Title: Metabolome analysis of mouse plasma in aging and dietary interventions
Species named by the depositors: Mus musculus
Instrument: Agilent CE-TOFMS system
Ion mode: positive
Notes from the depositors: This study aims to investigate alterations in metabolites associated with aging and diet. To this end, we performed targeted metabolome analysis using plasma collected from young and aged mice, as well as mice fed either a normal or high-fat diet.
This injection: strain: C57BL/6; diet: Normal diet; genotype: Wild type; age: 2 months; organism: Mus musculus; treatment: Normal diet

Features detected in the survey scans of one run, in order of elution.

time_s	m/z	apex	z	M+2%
3141	425.213	6.5e3	-	-
3142	66.530	5.4e3	-	-
3142	65.902	1.1e4	-	-
3142	66.357	6.5e3	-	-
3144	425.220	7.0e3	-	-
3145	67.025	3.3e3	-	-
3146	153.035	6.0e3	-	-
3146	107.069	3.8e3	-	-
3147	135.027	2.9e3	-	-
3148	68.017	3.8e3	-	-
3148	68.076	2.8e3	-	-
3148	84.962	3.1e3	-	-
3149	116.996	5.9e3	-	-
3150	66.578	5.0e3	-	-
3150	67.030	3.2e3	-	-
3150	66.160	1.3e4	-	-
3150	93.050	5.0e3	-	-
3154	64.020	3.3e3	-	-
3156	67.290	2.6e3	-	-
3158	66.196	1.0e4	-	-
3160	97.171	5.7e3	-	-
3160	66.987	3.3e3	-	-
3161	65.996	9.0e3	-	-
3161	93.088	4.7e3	-	-
3161	68.020	4.1e3	-	-
3163	66.253	7.7e3	-	-
3164	68.015	3.8e3	-	-
3164	182.033	2.8e3	-	-
3164	425.213	6.6e3	-	-
3165	55.037	1.1e4	-	-
3165	151.088	4.0e3	-	-
3166	68.998	5.8e3	-	-
3166	297.245	2.7e3	-	-
3166	66.196	9.9e3	-	-
3166	93.092	4.7e3	-	-
3167	135.027	2.9e3	-	-
3168	65.911	1.0e4	-	-
3168	66.974	3.3e3	-	-
3169	66.029	8.7e3	-	-
3170	151.095	4.2e3	-	-
